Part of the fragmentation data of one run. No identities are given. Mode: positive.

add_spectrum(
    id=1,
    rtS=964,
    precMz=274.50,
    ions={57.068: 3, 67.053: 1, 81.068: 2, 106.085: 2, 109.099: 2, 112.894: 1, 119.048: 3, 121.029: 3, 121.097: 1, 131.082: 2, 133.094: 2, 135.114: 2, 147.116: 2, 149.022: 100, 150.024: 14, 161.095: 2, 186.105: 1, 191.139: 1, 201.045: 2, 205.085: 7, 223.095: 2, 235.156: 1, 239.148: 2, 249.180: 1, 255.180: 2, 256.257: 2, 256.299: 12, 257.303: 2, 258.197: 2, 261.184: 1, 262.223: 2, 266.146: 2, 267.125: 1, 269.213: 1, 270.279: 2, 271.194: 2}
)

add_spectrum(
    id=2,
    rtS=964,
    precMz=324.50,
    ions={59.052: 11, 112.894: 18, 123.115: 11, 133.100: 12, 135.116: 11, 141.053: 19, 169.048: 52, 171.109: 11, 177.120: 11, 214.251: 10, 240.246: 10, 243.120: 36, 277.219: 13, 279.230: 53, 280.237: 13, 281.247: 10, 284.295: 26, 293.210: 11, 295.230: 20, 297.238: 22, 301.137: 14, 302.304: 100, 303.307: 23, 307.250: 20, 308.214: 16, 309.241: 11, 311.221: 11, 312.324: 46, 313.220: 16, 313.328: 13, 314.342: 41, 315.342: 15, 317.199: 22, 318.294: 27, 320.294: 96, 321.296: 16}
)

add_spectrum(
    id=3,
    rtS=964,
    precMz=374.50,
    ions={85.027: 10, 119.049: 37, 129.052: 10, 135.104: 9, 147.067: 9, 149.021: 43, 262.214: 8, 266.999: 9, 267.122: 18, 310.264: 8, 337.239: 10, 341.287: 8, 351.190: 21, 352.189: 10, 353.208: 100, 354.210: 18, 355.073: 15, 355.146: 44, 355.215: 11, 356.156: 9, 358.289: 20, 361.168: 7, 362.313: 14, 363.144: 12, 364.271: 9, 365.158: 14, 365.275: 34, 366.300: 9, 367.183: 10, 367.234: 10, 369.357: 8, 370.290: 56, 371.112: 8, 371.300: 16, 372.241: 18, 372.307: 16}
)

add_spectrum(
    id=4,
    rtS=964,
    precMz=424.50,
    ions={112.893: 15, 119.048: 49, 119.083: 13, 185.118: 16, 251.166: 20, 257.189: 11, 267.120: 73, 343.072: 23, 345.078: 15, 355.260: 17, 371.247: 13, 373.278: 12, 387.184: 27, 390.188: 11, 393.310: 16, 404.234: 17, 405.209: 14, 406.270: 16, 407.288: 22, 408.308: 12, 409.160: 100, 409.275: 20, 410.159: 27, 410.305: 13, 412.234: 11, 413.270: 19, 414.208: 14, 414.313: 22, 415.233: 19, 416.303: 14, 417.205: 20, 419.219: 15, 420.231: 13, 420.283: 11, 421.230: 20, 422.237: 14}
)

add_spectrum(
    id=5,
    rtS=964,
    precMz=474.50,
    ions={112.895: 7, 127.075: 20, 147.068: 11, 184.074: 100, 185.078: 10, 207.032: 8, 221.088: 9, 261.153: 8, 311.260: 9, 341.021: 37, 342.021: 9, 343.018: 9, 343.073: 9, 429.093: 14, 430.090: 12, 440.345: 8, 445.121: 26, 446.125: 10, 452.275: 21, 453.170: 35, 454.337: 17, 455.271: 7, 455.329: 8, 457.247: 11, 461.234: 19, 462.242: 9, 462.332: 8, 463.257: 10, 464.285: 23, 465.272: 15, 466.324: 14, 468.306: 16, 469.322: 7, 471.256: 17}
)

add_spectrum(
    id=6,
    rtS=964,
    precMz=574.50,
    ions={343.068: 9, 428.160: 13, 446.170: 9, 464.284: 27, 483.118: 21, 485.156: 13, 486.165: 10, 497.207: 12, 510.161: 12, 521.202: 6, 528.172: 46, 529.183: 16, 542.183: 50, 543.196: 13, 546.186: 10, 551.302: 9, 553.296: 13, 555.297: 7, 555.364: 7, 556.274: 50, 557.276: 17, 558.284: 12, 559.457: 11, 560.197: 100, 560.291: 7, 561.195: 43, 561.301: 10, 562.322: 7, 563.331: 11, 565.321: 10, 568.392: 12, 569.289: 12, 569.397: 8, 571.303: 8, 571.385: 8, 572.397: 10}
)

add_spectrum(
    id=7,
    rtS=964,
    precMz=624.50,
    ions={221.082: 9, 281.050: 5, 337.224: 5, 343.069: 11, 355.067: 25, 356.070: 9, 357.066: 7, 361.267: 7, 483.118: 8, 484.120: 20, 485.127: 6, 486.129: 5, 520.250: 5, 542.195: 5, 560.211: 5, 584.143: 26, 585.145: 8, 597.271: 5, 598.147: 6, 605.258: 5, 606.350: 8, 610.183: 42, 610.396: 5, 611.181: 27, 612.179: 22, 613.179: 12, 614.170: 6, 614.454: 5, 615.432: 7, 616.166: 100, 616.423: 9, 617.170: 43, 617.364: 19, 617.443: 6, 618.173: 20, 618.369: 7}
)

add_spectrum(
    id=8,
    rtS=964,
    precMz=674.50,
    ions={329.143: 19, 341.014: 16, 342.015: 17, 343.072: 21, 409.164: 14, 427.352: 15, 429.084: 20, 431.081: 15, 522.084: 19, 523.079: 14, 617.231: 15, 652.305: 24, 653.292: 15, 653.408: 21, 654.133: 17, 654.413: 32, 655.333: 30, 656.439: 17, 657.338: 24, 657.403: 21, 659.267: 22, 659.350: 20, 660.349: 23, 660.452: 26, 661.241: 16, 661.389: 100, 661.470: 15, 662.393: 32, 663.405: 27, 664.406: 25, 666.362: 29, 667.200: 29}
)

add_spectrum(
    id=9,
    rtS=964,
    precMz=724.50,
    ions={184.071: 29, 337.234: 29, 343.079: 42, 353.204: 21, 409.158: 33, 425.133: 100, 426.142: 30, 427.132: 20, 513.124: 31, 687.438: 24, 701.378: 29, 701.556: 24, 702.204: 20, 702.393: 43, 703.385: 32, 703.541: 24, 703.580: 20, 704.479: 38, 705.326: 24, 705.416: 80, 705.486: 34, 706.437: 42, 707.410: 50, 708.398: 32, 709.407: 72, 709.462: 24, 710.410: 33, 714.432: 19, 716.344: 22, 717.214: 78, 717.340: 32, 718.212: 44, 718.547: 20, 719.206: 20}
)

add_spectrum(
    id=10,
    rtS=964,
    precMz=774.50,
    ions={343.074: 58, 409.159: 96, 425.135: 61, 459.288: 33, 493.382: 22, 503.107: 22, 750.457: 22, 751.270: 24, 751.446: 27, 751.525: 24, 752.388: 24, 753.466: 22, 755.365: 48, 757.285: 36, 757.403: 24, 758.203: 63, 759.213: 59, 760.247: 29, 760.357: 24, 760.532: 27, 761.221: 56, 762.190: 33, 763.370: 36, 765.144: 36, 765.336: 33, 767.526: 23, 768.475: 41, 768.633: 24, 769.408: 30, 769.461: 65, 770.424: 48, 771.457: 26, 772.380: 33, 772.542: 100}
)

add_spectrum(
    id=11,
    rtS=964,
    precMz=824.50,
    ions={343.075: 18, 425.134: 100, 426.139: 29, 427.140: 14, 503.299: 16, 532.260: 16, 795.244: 10, 800.612: 14, 801.349: 18, 804.384: 18, 805.516: 14, 806.567: 18, 808.392: 9, 808.484: 11, 809.448: 11, 810.391: 15, 810.456: 10, 812.491: 22, 813.335: 9, 813.408: 11, 813.484: 10, 814.365: 9, 814.477: 20, 815.430: 15, 816.562: 58, 817.541: 9, 817.588: 29, 818.552: 14, 819.387: 16, 820.532: 9, 821.207: 11, 821.628: 19, 822.329: 9, 824.494: 11}
)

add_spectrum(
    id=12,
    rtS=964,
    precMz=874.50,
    ions={530.557: 22, 532.260: 26, 556.273: 34, 577.511: 33, 586.492: 42, 604.461: 27, 676.418: 22, 678.412: 22, 697.276: 23, 852.994: 28, 854.192: 25, 854.476: 33, 855.536: 25, 856.157: 24, 856.549: 22, 857.289: 25, 857.453: 39, 858.356: 31, 858.472: 30, 858.952: 22, 859.484: 25, 860.331: 28, 860.587: 100, 860.667: 24, 861.443: 38, 861.617: 50, 863.388: 32, 863.430: 30, 864.406: 37, 865.385: 44, 866.111: 22, 867.401: 19, 869.555: 22, 870.784: 25, 870.997: 22, 872.853: 25}
)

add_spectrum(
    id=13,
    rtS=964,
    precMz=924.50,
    ions={343.072: 41, 417.217: 29, 616.171: 57, 617.164: 28, 901.523: 41, 901.983: 44, 902.508: 43, 903.409: 31, 904.612: 81, 905.323: 34, 906.265: 44, 906.451: 30, 906.721: 34, 907.437: 100, 908.464: 31, 909.498: 30, 910.227: 31, 910.583: 63, 911.546: 47, 911.986: 31, 912.221: 38, 917.180: 34, 917.419: 31, 919.668: 34, 920.297: 39, 921.317: 28, 921.508: 52, 922.026: 36, 922.365: 34, 922.536: 63}
)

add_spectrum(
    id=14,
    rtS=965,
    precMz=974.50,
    ions={343.074: 52, 416.209: 37, 556.281: 31, 616.181: 39, 647.195: 31, 712.357: 30, 941.574: 34, 951.311: 66, 953.323: 31, 953.598: 29, 954.133: 43, 957.322: 31, 958.305: 68, 960.563: 45, 962.980: 47, 963.576: 43, 965.085: 35, 965.515: 49, 967.544: 59, 968.241: 45, 969.564: 53, 970.570: 100, 971.087: 29, 971.171: 39, 972.119: 35, 972.318: 35, 972.621: 31, 972.926: 29}
)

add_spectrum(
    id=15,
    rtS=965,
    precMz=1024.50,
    ions={343.070: 25, 416.214: 52, 702.335: 31, 1001.391: 22, 1003.250: 26, 1003.486: 23, 1005.134: 26, 1005.293: 33, 1006.836: 36, 1007.534: 21, 1007.720: 30, 1008.226: 36, 1009.544: 42, 1009.765: 24, 1010.514: 24, 1010.754: 29, 1011.237: 29, 1012.014: 26, 1012.202: 31, 1012.542: 21, 1013.035: 31, 1013.589: 100, 1014.617: 39, 1014.954: 23, 1015.265: 21, 1015.617: 46, 1017.840: 21, 1018.075: 26, 1018.541: 24, 1019.531: 38, 1021.306: 21, 1021.932: 24}
)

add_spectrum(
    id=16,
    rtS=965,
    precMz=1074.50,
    ions={343.075: 47, 416.208: 26, 926.228: 34, 980.130: 27, 1038.576: 36, 1052.833: 28, 1053.538: 43, 1053.649: 31, 1054.057: 28, 1054.511: 40, 1056.016: 28, 1057.089: 40, 1057.625: 100, 1057.824: 31, 1057.953: 59, 1058.650: 49, 1061.349: 55, 1062.128: 31, 1062.396: 26, 1064.046: 69, 1064.573: 37, 1064.801: 32, 1065.522: 25, 1068.747: 28, 1069.501: 33, 1070.484: 31, 1071.648: 31}
)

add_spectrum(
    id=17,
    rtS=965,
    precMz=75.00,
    ions={51.018: 5, 53.001: 11, 53.036: 8, 55.054: 4, 56.051: 9, 58.066: 4, 59.049: 100, 60.046: 5, 60.081: 10, 61.027: 13, 63.997: 2, 65.040: 1, 69.044: 24, 70.063: 14, 72.082: 4, 73.064: 8}
)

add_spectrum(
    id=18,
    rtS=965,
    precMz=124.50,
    ions={57.070: 9, 58.065: 73, 59.049: 23, 59.074: 15, 60.044: 5, 61.039: 6, 65.039: 22, 67.054: 7, 68.983: 5, 69.070: 7, 70.070: 4, 72.082: 12, 73.065: 14, 77.038: 9, 79.055: 7, 80.049: 4, 91.054: 16, 92.052: 4, 93.036: 7, 95.089: 5, 100.078: 5, 105.069: 8, 107.074: 7, 108.080: 8, 109.010: 5, 111.082: 4, 114.091: 9, 116.076: 4, 117.070: 4, 118.086: 100, 119.090: 11, 120.080: 7, 121.031: 15, 121.076: 4, 122.053: 4, 122.097: 6}
)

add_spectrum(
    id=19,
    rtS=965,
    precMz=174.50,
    ions={57.034: 18, 58.065: 21, 65.040: 26, 67.054: 19, 73.065: 17, 77.038: 30, 81.070: 16, 84.961: 15, 91.055: 21, 93.068: 17, 102.092: 18, 105.071: 23, 107.050: 36, 107.084: 23, 117.061: 21, 121.030: 18, 123.119: 20, 128.060: 21, 129.068: 30, 130.067: 20, 131.081: 23, 132.080: 15, 133.063: 25, 135.045: 58, 135.105: 24, 149.024: 67, 152.059: 17, 155.103: 15, 158.095: 23, 158.154: 100, 162.108: 21, 163.041: 23, 163.129: 20, 168.094: 16, 171.148: 21, 172.170: 16}
)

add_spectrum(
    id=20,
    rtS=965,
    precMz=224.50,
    ions={69.071: 16, 73.065: 16, 81.070: 16, 91.056: 16, 93.070: 20, 95.084: 22, 111.116: 14, 116.063: 13, 121.027: 13, 129.071: 14, 131.084: 22, 133.102: 17, 135.080: 17, 135.120: 14, 141.000: 26, 147.077: 14, 149.023: 100, 155.146: 24, 158.028: 13, 159.065: 24, 163.147: 15, 165.057: 34, 175.149: 16, 177.055: 20, 195.131: 31, 197.152: 13, 205.160: 79, 206.162: 25, 209.156: 16, 211.175: 14, 214.253: 21, 217.109: 25, 219.172: 36, 220.182: 47, 221.186: 14, 222.110: 30}
)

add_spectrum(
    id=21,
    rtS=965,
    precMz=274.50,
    ions={57.069: 4, 67.053: 2, 71.084: 2, 81.069: 3, 95.083: 3, 106.087: 3, 107.084: 2, 109.097: 2, 119.049: 4, 121.024: 5, 123.113: 2, 133.095: 2, 135.080: 3, 139.076: 2, 147.116: 2, 149.022: 100, 150.025: 11, 151.026: 2, 157.099: 2, 201.042: 3, 205.084: 6, 227.200: 2, 229.207: 2, 239.149: 2, 251.168: 3, 252.155: 2, 255.053: 2, 256.184: 2, 256.296: 14, 257.201: 2, 257.297: 3, 258.116: 2, 258.273: 3, 265.192: 2, 270.278: 2, 271.190: 2}
)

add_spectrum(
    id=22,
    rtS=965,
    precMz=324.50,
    ions={112.896: 11, 135.114: 12, 141.054: 19, 152.064: 11, 169.049: 71, 173.136: 11, 187.063: 15, 187.145: 11, 191.175: 12, 212.240: 11, 243.123: 36, 257.191: 11, 261.211: 12, 263.165: 10, 277.211: 12, 279.231: 42, 280.231: 12, 284.296: 23, 293.211: 13, 295.226: 15, 301.151: 16, 302.124: 11, 302.305: 93, 303.308: 30, 304.305: 12, 307.252: 15, 310.235: 15, 312.327: 35, 313.334: 20, 314.344: 33, 317.107: 10, 317.194: 11, 318.297: 10, 319.100: 12, 320.295: 100, 321.298: 19}
)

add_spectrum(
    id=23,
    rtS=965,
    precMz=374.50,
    ions={85.029: 11, 112.896: 10, 114.895: 9, 119.049: 36, 145.102: 9, 149.024: 49, 223.134: 9, 262.222: 9, 267.128: 24, 295.233: 13, 297.246: 11, 345.246: 17, 347.235: 14, 351.195: 23, 352.199: 17, 353.209: 100, 354.218: 21, 355.068: 13, 355.152: 39, 355.214: 12, 355.271: 10, 356.163: 10, 356.264: 11, 357.200: 13, 358.294: 16, 361.177: 10, 365.181: 10, 365.276: 23, 367.190: 11, 369.204: 11, 369.358: 10, 370.295: 43, 371.227: 12, 371.305: 30, 372.250: 20, 372.305: 10}
)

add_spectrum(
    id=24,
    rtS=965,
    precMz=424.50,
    ions={112.897: 15, 119.049: 47, 119.085: 9, 133.090: 11, 135.080: 9, 149.024: 10, 185.116: 11, 267.124: 61, 268.126: 12, 343.073: 22, 355.270: 20, 377.272: 13, 385.236: 11, 387.174: 15, 387.228: 20, 405.278: 21, 407.299: 18, 408.302: 15, 409.163: 100, 409.293: 21, 409.332: 11, 410.168: 26, 410.329: 14, 413.268: 10, 414.311: 30, 415.222: 19, 415.264: 13, 416.333: 14, 418.277: 12, 419.217: 21, 419.375: 9, 421.235: 15, 422.257: 9}
)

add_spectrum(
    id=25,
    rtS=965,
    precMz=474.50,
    ions={112.893: 9, 127.074: 18, 147.063: 13, 184.073: 100, 311.258: 16, 341.020: 40, 342.019: 12, 343.015: 9, 343.071: 10, 369.123: 8, 428.321: 8, 429.090: 36, 430.086: 11, 431.099: 8, 445.119: 35, 446.123: 11, 447.125: 8, 451.306: 9, 452.280: 30, 453.163: 24, 454.168: 9, 454.334: 31, 455.263: 9, 455.320: 15, 457.261: 10, 459.266: 13, 461.242: 13, 462.360: 9, 463.250: 9, 463.312: 8, 464.284: 20, 465.260: 10, 465.305: 15, 466.299: 19, 467.315: 9, 468.340: 11}
)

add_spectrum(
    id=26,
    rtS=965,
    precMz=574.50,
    ions={257.089: 7, 428.160: 14, 429.169: 8, 440.102: 7, 446.174: 10, 464.279: 23, 466.302: 7, 483.116: 19, 485.164: 23, 486.164: 13, 510.163: 10, 521.205: 7, 528.177: 41, 529.181: 14, 542.192: 34, 543.207: 11, 546.185: 8, 553.125: 10, 553.300: 10, 555.292: 7, 556.278: 49, 557.282: 16, 557.370: 7, 558.291: 10, 559.302: 12, 560.205: 100, 561.206: 51, 562.220: 13, 563.334: 8, 564.330: 10, 565.231: 7, 568.403: 20, 569.310: 13, 569.423: 9, 571.383: 10, 572.403: 7}
)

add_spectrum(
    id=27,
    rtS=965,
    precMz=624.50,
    ions={221.083: 5, 281.050: 4, 343.076: 11, 355.070: 17, 356.068: 8, 361.277: 4, 468.173: 4, 483.120: 7, 484.133: 12, 485.127: 4, 547.317: 4, 584.143: 32, 585.151: 9, 586.153: 4, 598.167: 7, 600.172: 4, 601.184: 4, 603.353: 5, 609.304: 4, 610.189: 32, 611.185: 18, 611.340: 4, 612.184: 16, 613.183: 7, 613.320: 6, 615.441: 10, 616.172: 100, 617.175: 39, 617.359: 14, 618.172: 16, 618.365: 4, 619.170: 7, 619.371: 4, 619.486: 5, 620.363: 5, 620.498: 4}
)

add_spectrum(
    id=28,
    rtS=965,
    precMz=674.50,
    ions={329.152: 15, 341.013: 14, 343.074: 37, 355.069: 21, 427.355: 28, 429.084: 36, 522.078: 19, 558.198: 15, 651.316: 17, 651.394: 24, 652.398: 14, 653.216: 15, 654.121: 18, 655.301: 18, 657.328: 24, 659.441: 16, 660.267: 27, 660.456: 35, 661.235: 21, 661.381: 100, 662.396: 45, 663.404: 45, 664.437: 21, 665.255: 15, 665.342: 16, 667.342: 19, 668.371: 18, 671.440: 17, 672.407: 18}
)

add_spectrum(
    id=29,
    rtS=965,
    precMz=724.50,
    ions={184.072: 26, 336.686: 20, 343.072: 29, 409.164: 28, 425.134: 33, 513.124: 33, 701.247: 18, 701.367: 36, 702.341: 21, 703.493: 18, 703.573: 17, 704.474: 35, 705.406: 90, 706.407: 32, 706.566: 14, 707.284: 18, 707.429: 29, 708.445: 34, 709.254: 20, 709.411: 78, 710.437: 36, 711.405: 33, 712.474: 19, 713.340: 13, 713.392: 17, 713.481: 14, 714.338: 16, 715.375: 20, 717.213: 100, 717.488: 14, 718.235: 25, 718.550: 17, 719.230: 33, 720.347: 16, 721.426: 19, 722.461: 18}
)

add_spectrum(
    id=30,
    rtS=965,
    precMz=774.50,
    ions={112.894: 18, 343.075: 37, 409.159: 48, 425.136: 30, 523.470: 19, 532.275: 20, 564.858: 19, 680.435: 22, 743.472: 22, 750.447: 28, 751.302: 26, 752.458: 50, 753.448: 20, 755.389: 29, 756.336: 21, 757.547: 27, 758.222: 100, 758.450: 24, 758.978: 20, 759.229: 81, 760.219: 51, 761.212: 36, 761.410: 21, 762.365: 26, 763.457: 22, 763.506: 20, 767.533: 48, 768.379: 24, 769.424: 56, 770.410: 43, 771.394: 26, 771.512: 26, 772.542: 76}
)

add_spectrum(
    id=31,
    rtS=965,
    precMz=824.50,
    ions={343.073: 40, 355.076: 20, 425.138: 97, 426.147: 23, 532.277: 26, 647.189: 22, 760.383: 19, 802.314: 39, 802.417: 21, 804.419: 30, 806.577: 22, 807.483: 27, 807.570: 36, 810.425: 40, 812.541: 51, 813.463: 51, 814.008: 23, 814.460: 51, 814.560: 22, 815.527: 45, 816.575: 100, 817.408: 18, 817.575: 51, 818.564: 23, 819.344: 39, 819.433: 20, 819.546: 64, 821.148: 19}
)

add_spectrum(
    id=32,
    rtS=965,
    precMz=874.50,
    ions={343.079: 62, 532.286: 38, 575.506: 38, 819.946: 39, 842.895: 39, 852.613: 37, 853.474: 38, 854.431: 40, 855.034: 44, 855.462: 69, 856.312: 40, 856.554: 73, 856.824: 53, 857.169: 98, 857.356: 40, 857.497: 64, 858.232: 48, 858.459: 79, 858.550: 37, 859.271: 47, 859.356: 47, 860.200: 40, 860.564: 53, 860.607: 100, 861.591: 91, 863.392: 69, 864.439: 44, 864.846: 62, 865.378: 40, 865.424: 40, 866.843: 47, 870.300: 53, 872.552: 42, 874.494: 49}
)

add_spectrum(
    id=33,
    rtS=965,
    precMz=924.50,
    ions={343.073: 82, 617.169: 39, 631.236: 39, 647.186: 44, 696.364: 52, 768.304: 46, 814.299: 49, 827.534: 40, 866.304: 42, 870.265: 41, 900.599: 52, 901.935: 47, 903.394: 42, 904.595: 47, 905.569: 71, 906.284: 52, 906.657: 47, 907.421: 64, 908.270: 47, 908.572: 42, 908.744: 42, 909.590: 64, 911.255: 71, 911.788: 66, 913.036: 47, 913.356: 95, 914.573: 66, 916.437: 47, 917.540: 43, 919.349: 45, 919.419: 57, 921.113: 43, 921.533: 100, 922.544: 45}
)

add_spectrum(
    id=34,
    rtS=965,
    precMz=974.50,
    ions={343.069: 33, 416.218: 28, 468.571: 23, 647.186: 32, 702.338: 35, 898.173: 25, 944.290: 26, 951.272: 37, 951.523: 33, 951.644: 39, 952.385: 42, 952.525: 27, 953.287: 26, 955.105: 34, 955.799: 26, 959.520: 29, 961.374: 42, 962.273: 23, 962.516: 26, 963.363: 29, 964.811: 38, 965.402: 32, 965.502: 33, 965.558: 23, 966.518: 53, 968.398: 30, 968.684: 32, 969.583: 100, 970.502: 32, 970.593: 49, 971.558: 49, 971.653: 26, 972.168: 23, 972.316: 37}
)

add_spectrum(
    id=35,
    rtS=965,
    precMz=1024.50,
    ions={248.124: 33, 343.074: 70, 416.207: 63, 616.161: 69, 617.173: 41, 702.337: 37, 978.681: 35, 1002.335: 60, 1003.083: 44, 1003.958: 36, 1006.918: 36, 1007.765: 32, 1008.080: 38, 1008.203: 36, 1008.509: 64, 1009.583: 58, 1009.706: 46, 1010.160: 62, 1011.363: 44, 1011.460: 32, 1012.575: 32, 1013.540: 32, 1013.603: 86, 1014.588: 100, 1015.604: 96, 1016.397: 74, 1018.563: 62, 1019.472: 36, 1021.575: 40}
)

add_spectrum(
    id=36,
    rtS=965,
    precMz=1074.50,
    ions={343.071: 45, 416.212: 38, 417.214: 27, 490.951: 24, 556.281: 30, 774.704: 24, 1046.438: 27, 1052.541: 32, 1052.843: 32, 1054.250: 28, 1054.549: 53, 1056.292: 27, 1056.589: 66, 1056.903: 36, 1057.187: 46, 1057.444: 23, 1057.620: 100, 1058.173: 28, 1058.441: 55, 1058.643: 59, 1059.207: 32, 1059.631: 37, 1060.339: 28, 1060.540: 23, 1061.462: 23, 1062.520: 36, 1062.691: 32, 1064.422: 32, 1064.634: 32, 1065.385: 38, 1068.504: 32, 1068.832: 43, 1069.035: 27, 1069.186: 25}
)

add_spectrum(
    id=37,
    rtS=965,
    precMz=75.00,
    ions={53.001: 12, 53.035: 2, 54.037: 2, 55.054: 2, 57.053: 3, 57.065: 3, 58.066: 12, 58.861: 6, 59.049: 100, 60.049: 12, 60.083: 9, 61.028: 13, 65.037: 2, 69.044: 24, 70.063: 8, 72.079: 4, 73.076: 5}
)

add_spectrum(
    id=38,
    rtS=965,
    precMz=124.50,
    ions={53.039: 5, 55.055: 7, 57.061: 4, 58.065: 57, 59.049: 49, 59.072: 22, 61.029: 5, 65.038: 20, 67.051: 7, 69.070: 9, 70.065: 7, 72.081: 14, 73.063: 20, 77.040: 13, 78.035: 4, 79.053: 7, 80.051: 6, 81.033: 6, 81.070: 4, 84.043: 6, 84.082: 4, 89.056: 4, 91.054: 14, 93.053: 10, 106.061: 7, 107.072: 8, 108.069: 4, 109.013: 9, 114.094: 4, 117.069: 5, 118.087: 100, 119.089: 9, 120.079: 7, 121.031: 16, 121.085: 9, 122.097: 8}
)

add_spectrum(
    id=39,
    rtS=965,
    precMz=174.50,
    ions={55.053: 14, 57.068: 9, 59.048: 12, 67.052: 11, 73.064: 20, 77.037: 17, 79.054: 14, 81.070: 12, 84.956: 9, 89.059: 11, 91.054: 12, 93.067: 13, 95.086: 14, 102.089: 24, 105.067: 16, 107.047: 14, 107.080: 15, 117.064: 15, 121.024: 13, 130.075: 12, 133.064: 17, 133.100: 9, 135.044: 45, 141.957: 9, 149.023: 38, 150.030: 11, 150.108: 10, 155.095: 11, 156.081: 18, 158.151: 100, 159.082: 13, 162.112: 13, 163.036: 25, 163.122: 22, 165.083: 17, 170.094: 18}
)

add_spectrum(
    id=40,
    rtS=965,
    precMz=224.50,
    ions={55.053: 18, 67.052: 15, 69.068: 21, 73.064: 15, 77.036: 24, 79.053: 14, 81.068: 29, 91.052: 27, 93.067: 34, 95.084: 23, 105.066: 13, 119.085: 14, 121.061: 17, 128.053: 16, 129.067: 16, 133.100: 13, 137.091: 18, 137.131: 14, 149.020: 78, 150.026: 14, 155.142: 20, 159.063: 35, 165.054: 43, 169.098: 13, 177.052: 25, 177.124: 17, 197.152: 18, 205.156: 100, 206.152: 23, 209.098: 14, 211.167: 16, 214.091: 17, 214.253: 27, 217.108: 28, 220.179: 36, 222.110: 14}
)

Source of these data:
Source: Homo sapiens
Mass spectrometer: TripleTOF 5600+
Material: serum
Method: SWATH positive mode
Clinical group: NASH with hepatocellular carcinoma
Title: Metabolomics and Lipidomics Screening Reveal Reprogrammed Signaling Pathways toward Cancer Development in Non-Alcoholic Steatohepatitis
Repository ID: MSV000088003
